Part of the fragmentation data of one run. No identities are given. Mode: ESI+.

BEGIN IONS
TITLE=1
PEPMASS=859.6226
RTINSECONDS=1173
441.298 100
442.305 35
226.948 30
443.295 18
857.190 13
371.163 12
857.664 10
443.441 10
315.149 10
502.226 10
554.488 10
653.496 9
757.716 9
368.950 9
420.870 9
632.717 9
362.924 9
634.907 9
658.533 9
294.944 8
401.937 8
575.128 8
427.996 8
441.977 8
625.882 8
633.593 8
649.143 8
291.917 8
END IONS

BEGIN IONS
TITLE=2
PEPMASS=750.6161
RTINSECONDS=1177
441.294 100
442.296 37
226.951 12
371.168 8
437.250 8
175.129 8
316.147 8
685.454 7
217.096 7
559.477 7
218.914 7
419.345 7
441.216 7
107.964 7
158.961 7
429.337 7
332.289 7
440.932 7
372.165 6
710.450 6
441.689 6
430.331 6
401.951 6
276.922 6
437.358 6
357.014 6
364.913 6
437.187 6
END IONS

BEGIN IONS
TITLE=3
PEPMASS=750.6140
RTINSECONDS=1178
441.297 100
442.298 50
443.305 18
226.953 13
217.057 11
361.304 10
469.919 10
332.279 10
232.088 10
342.967 9
468.332 9
175.936 9
601.488 9
405.146 9
331.298 9
505.351 9
117.998 9
404.101 9
427.093 9
531.474 8
748.492 8
708.962 8
265.951 8
331.183 8
398.142 8
371.184 8
558.777 8
747.605 8
END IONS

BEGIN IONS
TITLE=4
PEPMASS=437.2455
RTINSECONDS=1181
371.167 100
300.959 84
319.752 79
384.943 75
305.173 74
357.351 72
435.407 71
399.212 69
230.198 67
401.742 65
226.949 64
301.212 62
421.928 61
213.048 60
353.703 60
299.077 59
117.070 57
300.287 57
427.366 57
171.022 56
265.923 56
346.231 56
340.357 55
374.764 55
149.020 54
308.153 54
359.359 54
231.986 52
END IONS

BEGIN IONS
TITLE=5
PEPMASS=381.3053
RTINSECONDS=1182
158.968 100
313.917 79
224.922 64
207.186 63
240.030 60
159.970 59
107.967 57
226.954 52
333.034 50
292.032 48
315.219 47
379.187 47
174.933 42
291.254 42
322.205 42
355.165 42
357.306 42
313.180 41
321.252 41
100.875 40
296.951 40
332.362 40
247.047 39
260.168 39
243.936 36
END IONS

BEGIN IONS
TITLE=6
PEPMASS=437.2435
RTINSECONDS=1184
315.154 100
371.149 100
339.339 92
375.383 82
284.304 79
381.302 77
140.955 72
322.843 69
185.108 68
301.283 68
184.886 65
419.395 65
276.979 62
358.400 62
391.206 62
222.804 61
249.174 59
355.339 59
134.096 58
340.351 58
421.346 58
183.212 56
127.125 55
200.082 55
357.347 55
399.163 55
185.892 52
243.116 52
END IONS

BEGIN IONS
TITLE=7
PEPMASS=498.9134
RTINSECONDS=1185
226.949 100
362.923 20
158.964 13
294.937 10
441.291 8
496.444 6
430.909 6
110.067 5
232.129 5
496.836 5
497.326 5
497.343 5
243.945 5
227.956 4
388.854 4
186.997 4
226.998 4
244.972 4
481.346 4
113.060 4
455.010 4
496.786 4
466.330 4
292.023 4
497.245 4
159.974 4
455.304 4
274.034 4
END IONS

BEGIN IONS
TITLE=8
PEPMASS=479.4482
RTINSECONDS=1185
441.293 100
461.427 81
442.297 52
421.357 39
322.320 32
462.420 30
225.137 22
321.324 22
477.321 18
477.429 18
317.869 18
477.394 18
466.124 17
319.311 17
373.083 16
426.499 16
476.796 16
99.062 16
223.969 16
463.420 16
153.111 15
155.127 15
167.067 15
411.253 15
348.026 15
197.111 14
377.250 14
268.129 14
END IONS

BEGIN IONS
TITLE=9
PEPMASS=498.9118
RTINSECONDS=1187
226.949 100
362.922 20
294.935 18
158.962 17
496.339 9
266.971 8
455.316 8
76.062 7
416.270 7
430.903 7
228.975 6
190.028 6
497.253 6
149.131 6
301.200 6
439.283 6
441.285 6
175.032 6
399.091 6
496.446 6
275.801 5
362.810 5
363.933 5
293.986 5
433.956 5
457.302 5
496.823 5
224.056 5
END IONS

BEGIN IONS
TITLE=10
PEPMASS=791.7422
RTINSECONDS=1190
226.951 100
301.187 24
227.953 23
228.953 21
167.070 21
265.952 20
441.291 20
640.116 20
649.395 20
708.910 20
520.460 20
735.525 19
355.029 19
579.326 19
416.336 18
689.909 18
129.984 18
379.300 18
730.750 18
335.176 18
446.889 18
573.230 18
583.891 17
706.194 17
723.007 17
773.716 17
788.514 17
242.912 17
END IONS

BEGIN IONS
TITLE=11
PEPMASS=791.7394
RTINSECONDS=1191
226.951 100
772.704 78
200.952 69
430.917 65
788.290 60
371.184 59
179.103 57
376.367 57
711.031 57
773.739 56
218.920 53
217.107 51
158.966 49
363.934 49
786.888 48
165.013 47
337.051 47
436.951 47
265.962 46
647.600 45
447.901 44
757.526 44
787.612 44
517.173 43
744.311 43
141.095 42
183.797 42
317.959 42
END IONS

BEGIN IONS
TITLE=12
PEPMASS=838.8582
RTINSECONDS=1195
226.951 100
566.890 50
430.918 28
702.874 25
362.924 24
158.961 22
173.074 20
634.887 17
294.938 15
835.788 14
834.770 11
703.416 11
836.792 11
567.906 10
770.856 10
775.528 9
836.713 9
200.945 9
364.303 9
495.849 8
174.079 8
562.979 8
705.206 7
151.937 7
197.971 7
431.922 7
361.357 7
779.721 7
END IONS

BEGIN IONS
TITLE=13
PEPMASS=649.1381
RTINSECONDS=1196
647.557 100
647.417 67
77.959 33
142.893 32
430.909 29
129.989 25
646.551 23
217.103 22
257.874 22
321.248 22
447.963 22
465.302 22
611.012 22
158.965 21
593.327 21
280.269 20
491.440 20
619.137 20
381.894 19
472.106 19
645.961 19
306.885 19
610.245 19
184.889 18
336.869 18
364.079 18
420.889 18
512.185 18
END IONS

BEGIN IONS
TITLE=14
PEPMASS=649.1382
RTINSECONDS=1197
158.960 100
647.433 97
647.546 76
430.921 67
226.951 63
645.418 62
647.582 57
632.614 52
446.881 51
265.961 49
460.902 47
362.926 46
647.027 45
543.443 42
242.926 41
313.281 39
491.479 39
378.924 38
429.965 38
486.492 38
518.808 37
260.896 37
445.988 36
514.872 36
632.534 36
169.031 35
358.310 35
443.222 35
END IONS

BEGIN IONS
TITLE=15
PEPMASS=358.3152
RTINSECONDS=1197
294.188 100
265.170 91
78.888 88
END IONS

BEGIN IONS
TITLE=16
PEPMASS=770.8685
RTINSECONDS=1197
226.950 100
566.890 42
498.900 41
430.905 41
362.927 24
634.878 22
158.963 21
441.284 13
294.932 12
500.893 10
227.955 10
351.187 10
499.898 9
154.826 9
634.130 9
753.745 9
162.954 8
702.860 8
85.094 8
545.222 8
513.820 8
767.545 8
292.950 7
295.087 7
358.307 7
203.943 7
221.173 7
567.919 7
END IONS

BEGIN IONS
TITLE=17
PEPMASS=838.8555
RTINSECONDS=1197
226.951 100
430.909 31
158.962 27
173.077 24
566.886 22
634.866 18
498.899 16
362.927 16
633.146 11
567.889 9
702.868 9
175.119 9
227.945 9
265.964 9
704.885 8
835.764 8
294.935 8
470.916 7
770.848 7
599.567 7
195.055 7
836.769 6
183.129 6
451.165 6
624.341 6
269.965 6
439.973 6
78.005 5
END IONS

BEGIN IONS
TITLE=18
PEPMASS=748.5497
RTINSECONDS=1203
362.919 100
226.949 96
745.479 85
524.333 76
609.906 66
263.120 65
129.987 63
489.422 63
744.829 63
232.972 62
265.135 62
453.286 58
455.268 57
510.403 57
271.128 56
494.273 56
158.954 54
209.006 53
454.970 53
480.149 53
344.145 52
391.995 51
481.205 51
497.051 51
651.914 51
668.246 51
744.715 51
416.024 48
END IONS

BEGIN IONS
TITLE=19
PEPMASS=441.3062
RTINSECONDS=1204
438.231 100
306.898 92
405.307 67
439.406 62
236.984 55
401.302 53
136.005 51
194.003 51
406.872 51
439.172 51
325.105 49
226.944 48
249.901 47
439.356 47
385.309 46
422.374 46
238.903 44
344.086 44
264.031 43
421.350 43
341.348 41
371.155 41
371.196 40
387.841 40
438.395 36
438.431 36
END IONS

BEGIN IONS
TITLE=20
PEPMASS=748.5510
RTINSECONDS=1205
226.952 100
158.961 91
745.478 88
745.617 75
360.431 72
430.915 71
200.948 60
273.184 59
492.248 59
362.936 58
135.002 56
613.331 54
181.946 52
217.102 52
730.633 52
405.929 51
512.356 51
184.884 49
197.971 49
402.959 49
287.128 48
411.138 48
146.978 47
431.916 47
498.894 47
540.859 47
677.430 47
309.188 46
END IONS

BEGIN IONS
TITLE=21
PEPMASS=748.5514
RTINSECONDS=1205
226.953 100
217.095 41
362.926 36
634.873 35
685.442 32
302.985 30
717.493 30
746.596 29
352.898 26
746.500 26
321.154 26
371.157 25
311.916 25
158.956 24
265.968 24
323.867 24
685.393 24
242.926 24
495.883 24
242.069 23
222.932 23
505.176 23
643.882 23
621.286 22
405.130 21
269.995 21
369.193 21
421.227 21
END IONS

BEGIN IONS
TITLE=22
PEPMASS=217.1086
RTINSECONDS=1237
158.958 100
194.948 96
176.968 70
137.968 64
210.874 62
126.959 55
156.961 52
196.981 51
147.936 49
119.153 48
140.923 47
151.913 47
195.904 47
44.933 46
134.923 46
158.927 46
168.915 46
177.970 46
128.972 45
215.150 45
194.980 44
202.919 41
157.971 34
END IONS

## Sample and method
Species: Peltigera hymenina (lichen)
Mass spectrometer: maXis
Method: UHPLC C18, Maxis Q-TOF, positive ESI
Extract: 50:50 acetonitrile/water
Material: lichen surface scrape
Data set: Peltigera sp Lichen Average Surface Scrape
Accession: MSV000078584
